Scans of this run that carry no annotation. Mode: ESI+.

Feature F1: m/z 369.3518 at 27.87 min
313.289: 24
299.328: 13
287.231: 74
285.238: 20
273.208: 45
271.338: 15
261.238: 9
259.258: 63
257.195: 61
247.221: 25
245.216: 17
243.196: 100
233.219: 71
229.170: 30
219.205: 31
217.204: 25
215.132: 44
205.175: 23
203.151: 54
201.158: 14
193.166: 10
191.191: 10
189.149: 55
179.180: 17
175.138: 45
165.147: 15
163.109: 21
161.142: 83
149.101: 39
147.122: 51
135.071: 60
123.100: 13
121.157: 12
111.101: 8
109.090: 15
95.066: 14

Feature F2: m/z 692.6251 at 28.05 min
676.479: 6
675.575: 100
674.844: 33
657.615: 8
656.778: 7
634.562: 8
619.514: 6
371.375: 59
370.341: 85
369.380: 37
351.402: 5
309.333: 10

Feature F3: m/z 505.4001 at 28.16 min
505.396: 100
497.082: 70
488.475: 28
487.397: 32
464.568: 4
463.301: 5
461.189: 3
447.975: 4
447.286: 16
446.171: 10
445.086: 10
443.349: 3
429.460: 3
428.274: 5
421.119: 5
411.271: 3
387.252: 3
375.420: 6
351.180: 3
341.737: 3
299.176: 3
253.188: 8
207.158: 3
179.195: 4
177.163: 4

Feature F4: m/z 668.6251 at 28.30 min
659.917: 7
651.680: 16
650.613: 11
371.350: 83
370.389: 100
369.393: 49
283.343: 7

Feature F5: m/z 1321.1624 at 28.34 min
1305.024: 13
1304.176: 31
1303.234: 66
1302.127: 100
1293.516: 25
1291.787: 24
1290.133: 21
1289.138: 19
1286.166: 35
1282.801: 14
1278.051: 21
1275.532: 9
1269.720: 25
1268.071: 25
1266.886: 39
1266.236: 7
1263.629: 15
1262.515: 8
1261.092: 34
1258.525: 12
1236.399: 7
1233.467: 13
1221.967: 14
1191.255: 25
1151.140: 13
1068.024: 14
1011.904: 9
893.016: 11
835.287: 9
825.858: 26
774.472: 8
671.491: 32

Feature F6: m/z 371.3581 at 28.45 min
355.026: 49
289.282: 62
288.286: 57
287.311: 27
275.284: 39
274.292: 48
261.262: 53
259.220: 73
258.243: 52
245.250: 71
244.234: 100
243.235: 30
235.233: 49
234.252: 84
233.284: 24
230.159: 33
219.211: 26
217.198: 27
216.213: 35
206.228: 24
205.227: 42
204.231: 47
203.222: 28
190.158: 42
189.229: 32
177.173: 28
176.185: 41
175.162: 30
163.153: 33
162.176: 67
161.140: 43
149.119: 37
148.124: 40
147.151: 30
136.094: 52
135.084: 51

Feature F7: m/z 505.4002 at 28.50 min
505.396: 100
496.905: 77
488.361: 26
487.385: 27
470.286: 6
469.257: 6
449.243: 3
448.266: 4
447.108: 12
446.218: 6
445.394: 9
420.040: 5
379.230: 4
365.252: 3
339.163: 6
335.137: 4
297.207: 6
253.064: 6

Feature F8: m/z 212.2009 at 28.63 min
212.199: 100
195.174: 6
194.132: 12
170.207: 10
169.204: 6
154.203: 13
152.104: 25
141.083: 35
138.148: 4
127.091: 4
123.129: 10
112.122: 3
108.135: 4
100.069: 44
86.086: 74

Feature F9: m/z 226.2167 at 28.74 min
209.170: 16
208.158: 28
184.064: 10
180.159: 6
169.215: 12
167.161: 75
166.123: 94
155.172: 9
154.200: 4
150.129: 16
141.128: 50
140.147: 6
123.100: 15
100.128: 100
86.108: 93

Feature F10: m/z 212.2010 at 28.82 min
195.122: 9
170.154: 7
169.175: 5
155.142: 8
153.105: 26
152.065: 28
136.109: 4
127.144: 5
126.135: 12
108.085: 6
100.049: 43
86.105: 100
72.096: 53
58.002: 7

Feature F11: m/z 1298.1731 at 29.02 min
1296.095: 11
1290.755: 21
1282.128: 34
1280.975: 59
1280.175: 100
1268.038: 14
1263.779: 40
1254.131: 13
1252.058: 10
1250.143: 19
1242.884: 11
1239.053: 15
1236.189: 6
1223.149: 25
1222.500: 10
1212.297: 11
1203.119: 5
1098.697: 5
1083.338: 5
1046.530: 4
1043.940: 7
1031.108: 22
1023.448: 10
1014.062: 6
1000.989: 8
996.039: 31
924.890: 5
783.519: 6
674.982: 7
673.499: 14
541.406: 4
519.624: 11
473.154: 15

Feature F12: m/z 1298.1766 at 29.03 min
1282.115: 46
1281.238: 33
1280.586: 46
1279.199: 100
1267.193: 43
1263.278: 21
1259.240: 28
1251.192: 15
1249.164: 16
1241.981: 32
1240.084: 34
1237.611: 20
1193.435: 19
1191.546: 59
1045.850: 45
1043.984: 21
673.669: 60

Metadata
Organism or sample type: Homo sapiens
Instrument: LTQ Velos ETD
Method: lipidomics LC-MS/MS positive mode
Material: cerebrospinal fluid
Clinical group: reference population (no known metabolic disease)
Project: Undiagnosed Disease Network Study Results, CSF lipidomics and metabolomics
